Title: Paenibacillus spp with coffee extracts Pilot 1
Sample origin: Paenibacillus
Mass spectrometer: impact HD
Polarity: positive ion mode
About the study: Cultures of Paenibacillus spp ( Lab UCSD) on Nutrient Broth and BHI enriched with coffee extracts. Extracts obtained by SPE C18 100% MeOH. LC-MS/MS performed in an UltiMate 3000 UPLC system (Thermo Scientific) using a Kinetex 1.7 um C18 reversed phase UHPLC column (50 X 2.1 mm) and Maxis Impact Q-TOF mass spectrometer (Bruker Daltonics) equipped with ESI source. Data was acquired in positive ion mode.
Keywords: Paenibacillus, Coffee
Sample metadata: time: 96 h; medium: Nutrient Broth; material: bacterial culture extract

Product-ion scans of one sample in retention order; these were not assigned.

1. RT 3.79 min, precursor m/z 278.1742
mz <- c(191.0614, 218.0873, 233.1124, 117.0358, 205.0780, 105.0338, 91.0157, 179.0595, 155.0570, 204.0699, 203.0623, 178.0524, 278.1737, 192.0667, 129.0379, 115.0201, 193.0766, 217.0795, 219.0908, 234.1164, 141.0397, 206.0819, 84.0412, 190.0532, 118.0392, 180.0634, 103.0179, 106.0369)
intensity <- c(1000, 671, 611, 571, 523, 488, 429, 357, 344, 341, 331, 263, 260, 236, 221, 156, 155, 135, 112, 98, 95, 81, 68, 67, 61, 59, 56, 55)

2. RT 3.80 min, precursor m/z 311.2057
mz <- c(185.0462, 167.0336, 213.0435, 195.0308, 186.0505, 120.0469, 110.0345, 98.9377, 168.0367, 266.1126, 84.0410, 214.0463, 129.0689, 140.0173, 144.0477, 116.9520, 130.0325, 264.1524, 179.0540)
intensity <- c(1000, 302, 190, 92, 83, 56, 48, 45, 41, 37, 33, 33, 32, 30, 30, 27, 23, 22, 22)

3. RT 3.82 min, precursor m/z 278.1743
mz <- c(191.0614, 117.0360, 218.0877, 233.1122, 105.0340, 205.0781, 91.0159, 203.0628, 204.0698, 155.0570, 179.0595, 178.0522, 192.0668, 129.0377, 278.1739, 115.0198, 193.0762, 217.0797, 219.0912, 141.0396, 206.0816, 234.1159, 190.0534, 84.0411, 118.0394, 103.0182, 106.0378, 156.0604)
intensity <- c(1000, 677, 662, 571, 560, 536, 450, 380, 367, 366, 361, 334, 296, 245, 240, 168, 141, 137, 116, 100, 90, 89, 89, 71, 65, 61, 61, 49)

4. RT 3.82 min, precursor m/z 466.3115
mz <- c(412.2763, 337.2410, 319.2274, 209.1100, 227.1230, 413.2794, 213.1427, 199.1249, 158.0536, 338.2452, 159.0883, 227.1590, 110.0361, 320.2341, 211.1264, 295.2284, 195.0644, 185.1081, 133.0705, 225.1436, 147.0885, 119.0516, 228.1265, 183.0915, 241.1762, 145.0710, 229.1396, 157.0732)
intensity <- c(1000, 997, 698, 553, 521, 448, 367, 356, 346, 306, 258, 217, 201, 192, 176, 169, 159, 158, 155, 140, 138, 138, 135, 131, 128, 127, 126, 125)

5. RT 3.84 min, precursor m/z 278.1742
mz <- c(191.0612, 117.0358, 218.0873, 233.1127, 105.0339, 205.0779, 91.0159, 179.0595, 155.0571, 204.0700, 203.0626, 178.0520, 192.0675, 129.0378, 278.1734, 193.0759, 115.0201, 217.0793, 219.0910, 141.0391, 234.1155, 190.0528, 206.0820, 84.0409, 118.0398, 106.0375, 180.0621, 153.0413)
intensity <- c(1000, 709, 694, 605, 592, 567, 551, 424, 413, 398, 382, 329, 311, 247, 232, 186, 169, 151, 133, 108, 100, 85, 84, 76, 67, 66, 65, 63)

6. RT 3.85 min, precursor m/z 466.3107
mz <- c(412.2756, 337.2422, 227.1246, 413.2775, 199.1250, 209.1093, 338.2429, 158.0543, 319.2288, 213.1424, 227.1594, 120.0467, 110.0359, 129.0705, 211.1256, 133.0693, 159.0870, 171.0885, 229.1369, 237.1425, 86.0568, 195.0657, 130.0334, 295.2290, 136.0463, 183.0920, 157.0732, 320.2363)
intensity <- c(1000, 877, 407, 403, 388, 387, 384, 364, 349, 302, 276, 260, 259, 259, 228, 188, 177, 168, 166, 161, 161, 159, 153, 151, 148, 146, 145, 138)

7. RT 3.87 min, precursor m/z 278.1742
mz <- c(191.0613, 218.0873, 233.1124, 117.0360, 105.0338, 205.0781, 91.0158, 203.0625, 155.0569, 179.0598, 178.0519, 204.0694, 192.0669, 129.0381, 278.1739, 115.0198, 193.0766, 217.0794, 219.0911, 234.1156, 206.0802, 141.0398, 190.0523, 84.0409, 180.0624, 118.0391, 103.0174, 106.0380)
intensity <- c(1000, 688, 607, 606, 568, 527, 515, 382, 375, 372, 332, 305, 278, 252, 251, 177, 160, 137, 118, 93, 85, 83, 80, 72, 67, 63, 62, 60)

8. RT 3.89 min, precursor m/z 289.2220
mz <- c(95.0476, 133.0693, 81.0291, 109.0664, 147.0872, 161.1050, 135.0854, 105.0339, 217.1734, 119.0515, 107.0500, 93.0322, 121.0676, 97.0651, 120.0480, 123.0841, 248.1219, 91.0147, 110.0369, 83.0444, 84.0410, 137.1006, 165.0997, 151.0820, 175.1226, 69.0270, 139.0820, 97.0263)
intensity <- c(1000, 873, 799, 750, 680, 653, 602, 562, 546, 510, 508, 466, 437, 310, 305, 290, 278, 276, 273, 261, 245, 240, 216, 215, 188, 187, 179, 153)

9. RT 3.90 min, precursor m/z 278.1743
mz <- c(191.0614, 218.0876, 117.0360, 233.1124, 105.0339, 91.0158, 205.0782, 155.0571, 203.0626, 204.0699, 179.0591, 178.0518, 129.0378, 192.0668, 278.1737, 115.0198, 193.0764, 217.0800, 219.0910, 206.0825, 234.1160, 190.0533, 141.0406, 103.0179, 84.0409, 118.0394, 153.0402, 202.0545)
intensity <- c(1000, 692, 575, 562, 537, 489, 485, 395, 392, 355, 301, 291, 262, 244, 231, 167, 161, 134, 126, 103, 93, 86, 85, 79, 68, 65, 59, 53)

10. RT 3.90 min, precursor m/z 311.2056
mz <- c(309.1886, 110.0364, 311.2032, 98.9376, 129.0699, 120.0481, 116.9522, 91.0173, 252.0538, 291.1422, 136.0451, 125.0401, 229.0376, 132.0472, 130.0324, 175.0960, 134.9629, 84.0048, 136.0823, 167.0613)
intensity <- c(1000, 237, 165, 105, 74, 68, 64, 51, 49, 49, 46, 44, 44, 43, 42, 40, 39, 38, 38, 38)

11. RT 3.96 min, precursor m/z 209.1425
mz <- c(125.0745, 209.1425, 167.0908, 82.0124, 126.0775, 149.0777, 179.0921, 83.0182)
intensity <- c(1000, 155, 130, 122, 60, 32, 25, 20)

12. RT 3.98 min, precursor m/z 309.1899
mz <- c(309.1898, 110.0363, 307.1718, 98.9374, 70.0220, 116.9538, 120.9950, 84.0414, 155.0526, 120.0462, 207.1654, 107.0495, 156.9551, 138.0330, 273.0795, 245.0608, 149.0741, 176.0903, 125.0629, 145.0691)
intensity <- c(1000, 197, 164, 118, 108, 72, 54, 46, 45, 39, 38, 37, 35, 35, 34, 32, 31, 31, 31, 29)

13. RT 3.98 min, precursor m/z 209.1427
mz <- c(125.0745, 209.1432, 167.0908, 82.0126, 154.0461, 126.0776, 138.0971, 98.0220, 191.1300, 70.0228, 81.0048, 83.0199, 148.0674, 149.0787, 114.0556)
intensity <- c(1000, 188, 148, 111, 50, 40, 29, 29, 29, 26, 25, 24, 22, 21, 21)

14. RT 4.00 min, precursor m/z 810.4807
mz <- c(229.1345, 183.1245, 469.2392, 439.2812, 230.1374, 211.1218, 372.1820, 70.0224, 86.0568, 582.3258, 470.2428, 184.1259, 441.2440, 554.3355, 583.3262, 440.2879, 373.1856, 343.1701, 120.0498, 231.0957, 129.0701, 344.1822, 155.0514, 231.1405, 342.2249, 471.2433, 424.7051)
intensity <- c(1000, 492, 274, 164, 154, 151, 122, 113, 101, 77, 72, 66, 51, 46, 37, 34, 32, 28, 27, 26, 24, 24, 22, 22, 22, 20, 20)

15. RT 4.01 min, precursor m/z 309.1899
mz <- c(307.1741, 309.1895, 110.0374, 70.0222, 98.9390, 120.9947, 155.0569, 84.0402, 136.0462, 231.1083, 91.0181, 116.9512, 138.0338, 82.0251, 130.0340, 161.1065, 112.0491, 144.0473, 97.0301, 95.0222, 135.0847, 176.0925)
intensity <- c(1000, 254, 126, 53, 51, 42, 41, 39, 37, 33, 32, 30, 27, 25, 25, 23, 22, 21, 21, 20, 20, 20)

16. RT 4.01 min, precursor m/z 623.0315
mz <- c(540.0029, 623.0312, 477.9840, 558.0143, 393.9621, 475.9885, 455.9806, 413.9698, 415.9652, 331.9412, 351.9490, 541.0054, 289.9277, 457.9779, 373.9542, 287.9330, 290.9111, 353.9444, 341.1509, 269.9202, 395.9594, 329.9448, 333.9384, 291.9241, 391.9653, 125.9590, 478.9832, 411.9736)
intensity <- c(1000, 766, 393, 355, 253, 239, 202, 149, 142, 120, 99, 90, 73, 67, 55, 54, 51, 50, 49, 48, 47, 45, 44, 41, 39, 39, 38, 33)

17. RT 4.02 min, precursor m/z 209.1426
mz <- c(125.0745, 209.1436, 167.0904, 169.0486, 193.0530, 154.0451, 82.0124, 138.0980, 98.0229, 70.0220, 114.0566, 183.1232, 95.0228, 155.1272, 126.0764, 179.0912, 149.0779, 72.0012, 81.0029, 83.0196, 165.1114, 190.9757, 69.0021)
intensity <- c(1000, 150, 143, 126, 120, 110, 103, 90, 75, 74, 57, 41, 38, 33, 31, 31, 29, 24, 24, 23, 23, 23, 20)

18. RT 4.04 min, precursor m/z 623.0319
mz <- c(540.0032, 623.0312, 477.9846, 558.0139, 393.9619, 475.9887, 455.9810, 415.9649, 413.9692, 331.9406, 541.0067, 351.9487, 289.9283, 457.9788, 353.9443, 287.9326, 329.9460, 341.1509, 290.9122, 373.9565, 269.9203, 311.9349, 478.9813, 395.9569, 291.9244, 352.9334, 323.1406, 333.9366)
intensity <- c(1000, 737, 386, 322, 241, 216, 211, 160, 147, 130, 91, 88, 69, 62, 50, 48, 47, 47, 45, 44, 44, 43, 39, 39, 38, 35, 35, 35)

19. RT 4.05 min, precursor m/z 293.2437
mz <- c(193.1460, 151.0936, 194.1495, 293.2434, 136.0701, 152.0972, 150.0856, 105.0344, 137.0755, 98.9386, 135.0625, 176.1164, 120.0466, 178.1189, 129.0755, 84.0393, 137.0385, 195.1496, 110.0383, 112.0562, 93.0067)
intensity <- c(1000, 620, 169, 151, 143, 63, 51, 50, 47, 45, 44, 37, 31, 24, 24, 24, 23, 23, 23, 22, 21)

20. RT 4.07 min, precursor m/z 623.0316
mz <- c(540.0030, 623.0313, 477.9845, 558.0150, 393.9608, 475.9897, 455.9820, 413.9694, 415.9651, 331.9416, 351.9493, 541.0045, 289.9267, 457.9790, 290.9121, 373.9564, 353.9452, 287.9327, 269.9207, 395.9569, 478.9827, 391.9662, 125.9585, 349.9533, 291.9240, 329.9460, 311.9343, 333.9377)
intensity <- c(1000, 786, 421, 365, 269, 231, 207, 170, 163, 130, 104, 92, 77, 72, 58, 57, 57, 52, 47, 46, 44, 43, 42, 40, 39, 37, 36, 36)

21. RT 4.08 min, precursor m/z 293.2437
mz <- c(193.1460, 151.0941, 194.1499, 293.2446, 136.0680, 178.1218, 150.0865, 120.0485, 130.0330, 86.0570, 110.0355, 152.0970, 103.0185, 70.0225, 176.1178, 98.9394, 116.9511, 108.0319, 134.0642, 105.0336, 129.0704, 130.9687)
intensity <- c(1000, 376, 116, 113, 108, 70, 56, 55, 50, 43, 38, 32, 31, 30, 29, 29, 25, 23, 23, 23, 23, 21)

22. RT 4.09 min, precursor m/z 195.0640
mz <- c(138.0354, 195.0638, 110.0362, 123.0095, 83.0203, 109.0048, 139.0380, 69.0017)
intensity <- c(1000, 260, 259, 151, 97, 53, 44, 20)

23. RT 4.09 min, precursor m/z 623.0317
mz <- c(540.0032, 623.0312, 477.9839, 558.0142, 393.9616, 475.9888, 455.9822, 331.9411, 413.9698, 323.2056, 415.9655, 351.9495, 541.0074, 289.9279, 457.9775, 269.9213, 287.9323, 373.9556, 353.9453, 125.9584, 333.9368, 395.9583, 329.9453, 290.9135, 352.9348, 309.9378, 274.9155)
intensity <- c(1000, 807, 388, 324, 230, 227, 193, 149, 143, 143, 121, 103, 83, 70, 61, 53, 52, 49, 48, 43, 42, 40, 40, 40, 37, 34, 34)

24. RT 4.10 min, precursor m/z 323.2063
mz <- c(323.2055, 110.0359, 185.0457, 84.0416, 120.0488, 305.1854, 129.0696, 167.0333, 166.0346, 104.9563, 186.0483, 121.0342, 231.1059, 105.0305, 176.0395, 70.0227, 81.0262, 142.9693, 136.0452, 156.0504)
intensity <- c(1000, 213, 161, 80, 69, 56, 55, 52, 51, 47, 47, 45, 45, 36, 34, 33, 33, 33, 33, 32)

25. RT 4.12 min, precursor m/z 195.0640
mz <- c(138.0356, 195.0638, 110.0360, 123.0099, 83.0203, 109.0043, 139.0384, 154.0441, 69.0011)
intensity <- c(1000, 266, 258, 171, 88, 52, 40, 25, 21)

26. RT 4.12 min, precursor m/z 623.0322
mz <- c(540.0026, 623.0319, 477.9836, 558.0139, 475.9887, 393.9622, 455.9817, 413.9687, 415.9647, 331.9416, 351.9490, 541.0046, 323.2057, 289.9281, 457.9775, 353.9444, 290.9132, 395.9574, 291.9236, 333.9389, 269.9191, 125.9590, 287.9312, 329.9462, 373.9561)
intensity <- c(1000, 846, 382, 324, 241, 219, 210, 150, 143, 123, 94, 81, 79, 75, 62, 59, 54, 48, 47, 44, 41, 41, 40, 39, 38)

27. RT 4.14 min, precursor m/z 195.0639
mz <- c(138.0354, 110.0362, 195.0636, 123.0096, 83.0203, 139.0383, 109.0049, 154.0443)
intensity <- c(1000, 256, 218, 163, 80, 39, 37, 21)

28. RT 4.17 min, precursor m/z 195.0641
mz <- c(138.0354, 195.0639, 110.0362, 123.0096, 83.0204, 139.0380, 109.0042, 98.0225)
intensity <- c(1000, 261, 256, 190, 71, 52, 46, 21)

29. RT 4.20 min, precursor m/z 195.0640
mz <- c(138.0353, 110.0361, 195.0636, 123.0095, 83.0212, 109.0046, 139.0382, 154.0426)
intensity <- c(1000, 257, 228, 178, 65, 40, 38, 21)

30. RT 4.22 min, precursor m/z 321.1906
mz <- c(321.1892, 110.0355, 84.0411, 104.9555, 70.0234, 86.0206, 120.0484, 211.1278, 95.0480, 181.0750, 134.9665, 129.0697, 319.1817)
intensity <- c(1000, 299, 114, 80, 73, 53, 49, 49, 48, 48, 47, 45, 42)

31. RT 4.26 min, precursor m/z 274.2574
mz <- c(274.2574, 256.2441, 191.0615, 98.9390, 218.0917, 233.1130, 105.0344, 70.0228, 106.0508, 91.0163, 155.0598, 117.0356, 178.0516, 205.0807, 204.0688, 129.0372, 134.9630, 110.0346, 116.9536, 158.0668, 173.0459, 84.0417, 257.2520, 88.0380, 179.0890, 193.0748, 141.0380)
intensity <- c(1000, 244, 173, 148, 128, 123, 119, 103, 100, 75, 74, 67, 65, 61, 46, 44, 42, 40, 33, 33, 32, 32, 32, 30, 30, 30, 28)

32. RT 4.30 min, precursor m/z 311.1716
mz <- c(209.0948, 191.0825, 153.0261, 111.0090, 237.0925, 98.9377, 84.0421, 110.0358, 108.9922, 135.0117, 155.0515, 210.0953, 181.0957, 70.0233, 125.0275, 111.0465, 219.0781, 112.0516, 136.0434, 163.0813, 192.0879, 175.0485, 177.0665, 135.0899, 269.0853, 163.0138, 122.0369, 193.0595)
intensity <- c(1000, 265, 221, 210, 142, 108, 73, 66, 64, 63, 62, 57, 49, 45, 44, 43, 41, 38, 38, 38, 37, 33, 30, 29, 29, 29, 28, 28)

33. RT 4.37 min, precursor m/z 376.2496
mz <- c(376.2497, 302.1719, 292.1866, 209.1062, 293.1729, 275.1592, 218.1074, 303.1750, 208.1223, 294.1741, 210.1076, 125.0380, 358.2372, 276.1622, 126.0219, 219.0930, 274.1758, 191.0940, 343.2145, 359.2434)
intensity <- c(1000, 380, 324, 250, 184, 139, 102, 78, 66, 41, 36, 35, 34, 34, 33, 32, 18, 14, 14, 8)

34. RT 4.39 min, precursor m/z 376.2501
mz <- c(376.2497, 302.1723, 292.1872, 209.1062, 293.1732, 275.1591, 218.1074, 303.1745, 208.1219, 125.0385, 126.0226, 210.1074, 294.1753, 219.0938, 276.1626, 358.2373, 191.0935, 274.1756, 343.2144, 260.1349, 220.0953, 304.1800)
intensity <- c(1000, 434, 386, 274, 205, 192, 118, 93, 85, 52, 41, 41, 40, 40, 39, 35, 22, 22, 15, 10, 10, 9)

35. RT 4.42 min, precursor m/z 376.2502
mz <- c(376.2500, 302.1721, 292.1873, 209.1063, 293.1734, 275.1591, 218.1078, 303.1766, 208.1221, 125.0381, 126.0230, 210.1077, 219.0924, 276.1635, 294.1762, 358.2375, 274.1733, 191.0938, 343.2141, 124.0549, 135.0246, 260.1338)
intensity <- c(1000, 450, 368, 304, 210, 184, 140, 89, 76, 53, 47, 44, 42, 42, 40, 36, 24, 24, 16, 10, 10, 9)

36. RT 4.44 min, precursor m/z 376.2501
mz <- c(376.2505, 302.1720, 292.1870, 209.1066, 293.1716, 275.1586, 218.1077, 208.1211, 303.1763, 125.0386, 210.1111, 276.1607, 274.1744, 219.0926, 294.1761, 358.2391, 126.0223, 292.9721, 343.2160, 191.0943, 98.9381, 192.0946, 84.0405, 252.9538, 195.0644, 120.0462, 216.9267, 274.9603)
intensity <- c(1000, 539, 415, 392, 217, 188, 178, 102, 95, 72, 59, 49, 39, 39, 31, 26, 25, 25, 22, 21, 21, 20, 19, 18, 18, 17, 17, 16)

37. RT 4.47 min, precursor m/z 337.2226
mz <- c(335.2068, 337.2249, 98.9379, 110.0354, 292.9683, 274.9590, 84.0419, 116.9508, 134.9657, 252.9519, 120.0462, 129.0712, 317.1518, 156.0476, 104.9561, 234.9445, 117.9613, 251.0999, 232.9453)
intensity <- c(1000, 199, 194, 148, 128, 93, 91, 85, 76, 73, 68, 66, 63, 63, 58, 54, 53, 51, 49)

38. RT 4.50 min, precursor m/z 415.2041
mz <- c(119.0519, 135.0496, 120.0550, 107.0502, 91.0149, 133.0338)
intensity <- c(1000, 130, 109, 107, 49, 24)

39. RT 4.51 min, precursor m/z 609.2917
mz <- c(195.0642, 119.0518, 135.0492, 196.0668, 138.0354, 437.1855, 107.0500, 120.0549, 136.0515, 129.0229, 415.2031, 91.0157)
intensity <- c(1000, 562, 226, 109, 72, 59, 56, 51, 28, 25, 20, 20)

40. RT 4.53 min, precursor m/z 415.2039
mz <- c(119.0518, 135.0490, 120.0559, 107.0498, 91.0154, 315.1725, 133.0332, 155.0524)
intensity <- c(1000, 126, 118, 112, 51, 38, 29, 28)

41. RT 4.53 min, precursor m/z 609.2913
mz <- c(195.0638, 119.0515, 135.0490, 196.0664, 437.1856, 138.0355, 120.0554, 107.0493, 136.0531, 369.1864, 438.1886, 129.0251, 351.1746, 133.0328)
intensity <- c(1000, 626, 243, 114, 79, 73, 67, 51, 34, 33, 24, 24, 24, 23)

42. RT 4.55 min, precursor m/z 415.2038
mz <- c(119.0520, 135.0490, 120.0542, 107.0503, 315.1711, 155.0525, 91.0158, 297.1621, 136.0524, 129.0711, 133.0319, 103.0172, 110.0351, 104.0251, 195.0650, 84.9887, 316.1710)
intensity <- c(1000, 161, 139, 121, 85, 80, 58, 53, 40, 34, 29, 25, 25, 24, 21, 21, 20)

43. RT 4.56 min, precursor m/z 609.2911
mz <- c(195.0641, 119.0518, 135.0490, 196.0660, 138.0354, 120.0550, 437.1896, 369.1853, 136.0508, 147.0373, 129.0208, 281.1183, 351.1703)
intensity <- c(1000, 520, 275, 154, 78, 78, 53, 46, 43, 34, 33, 31, 21)

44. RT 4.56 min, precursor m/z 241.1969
mz <- c(98.9385, 116.9516, 134.9652, 152.9801, 93.0321, 121.0687, 135.0857, 69.0271, 154.0453, 105.0325, 120.0453, 83.0442, 111.0460, 109.0667, 91.0174, 157.9864, 103.0178, 123.0850, 98.0200, 70.0228, 158.9441)
intensity <- c(1000, 509, 224, 99, 85, 73, 71, 68, 59, 58, 55, 45, 43, 40, 33, 32, 31, 31, 31, 30, 30)

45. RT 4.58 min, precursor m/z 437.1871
mz <- c(437.1875, 195.0636, 303.1111, 120.0461, 315.1725, 252.9577, 333.1847, 297.1533, 110.0363, 136.0395, 143.0517, 357.1861, 176.9090, 435.2537, 391.1394, 70.0238, 185.0642)
intensity <- c(1000, 183, 159, 156, 149, 87, 84, 81, 72, 70, 70, 70, 67, 66, 65, 55, 54)

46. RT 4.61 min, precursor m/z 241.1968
mz <- c(98.9386, 116.9522, 134.9651, 139.9703, 154.0440, 99.9399, 97.0638, 130.0331, 152.9790, 93.0331, 120.9457, 82.0242, 83.0459, 91.0162, 81.0277, 97.0266, 107.0498, 158.9700, 103.0216)
intensity <- c(1000, 364, 202, 65, 47, 45, 43, 42, 40, 33, 33, 32, 31, 31, 29, 29, 29, 26, 25)

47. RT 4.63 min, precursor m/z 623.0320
mz <- c(540.0036, 623.0317, 477.9842, 558.0146, 393.9622, 475.9893, 455.9826, 413.9698, 415.9645, 331.9415, 351.9488, 289.9281, 541.0063, 457.9783, 329.9464, 373.9550, 290.9118, 395.9599, 125.9595, 333.9371, 311.9347, 269.9216, 352.9324, 353.9455, 287.9329, 309.9387, 291.9253, 391.9658)
intensity <- c(1000, 713, 382, 335, 265, 246, 211, 177, 151, 139, 102, 94, 93, 74, 60, 56, 55, 51, 48, 48, 47, 46, 44, 44, 43, 43, 43, 38)

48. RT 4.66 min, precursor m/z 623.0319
mz <- c(540.0034, 623.0315, 477.9847, 558.0139, 393.9623, 455.9828, 475.9887, 413.9702, 331.9403, 415.9640, 351.9501, 541.0061, 289.9283, 457.9771, 353.9460, 287.9319, 395.9598, 290.9112, 373.9540, 333.9383, 269.9214, 125.9596, 478.9820, 311.9350, 349.9556, 329.9449, 291.9242, 309.9392)
intensity <- c(1000, 652, 410, 336, 243, 228, 210, 171, 138, 134, 93, 82, 79, 75, 61, 58, 52, 50, 48, 47, 45, 44, 43, 42, 41, 40, 40, 39)

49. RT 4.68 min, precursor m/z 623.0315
mz <- c(540.0032, 623.0323, 477.9831, 558.0158, 393.9612, 475.9887, 455.9820, 413.9685, 415.9644, 331.9414, 351.9494, 541.0062, 289.9283, 457.9782, 373.9539, 353.9451, 269.9203, 290.9120, 291.9240, 287.9322, 329.9461, 395.9568, 311.9337, 333.9379, 125.9596, 411.9737, 352.9313, 478.9773)
intensity <- c(1000, 720, 436, 349, 274, 259, 221, 165, 150, 136, 98, 96, 87, 69, 62, 61, 53, 53, 52, 47, 45, 44, 44, 42, 41, 40, 37, 36)

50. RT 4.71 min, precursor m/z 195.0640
mz <- c(138.0354, 110.0362, 195.0639, 123.0097, 83.0203, 109.0049, 151.0936, 139.0389, 107.0246, 108.0323, 111.0204, 150.0860)
intensity <- c(1000, 261, 223, 155, 65, 45, 43, 42, 40, 24, 23, 21)

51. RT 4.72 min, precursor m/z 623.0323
mz <- c(540.0035, 623.0312, 477.9844, 558.0150, 393.9626, 475.9882, 455.9815, 413.9679, 415.9645, 331.9414, 541.0083, 351.9499, 289.9281, 457.9776, 291.9234, 353.9443, 395.9563, 269.9212, 329.9447, 478.9838, 333.9379, 290.9123, 125.9594, 373.9533, 309.9364, 287.9323, 274.9164)
intensity <- c(1000, 860, 414, 340, 257, 213, 213, 172, 145, 118, 118, 97, 77, 64, 57, 57, 54, 47, 46, 44, 43, 43, 43, 40, 40, 39, 37)
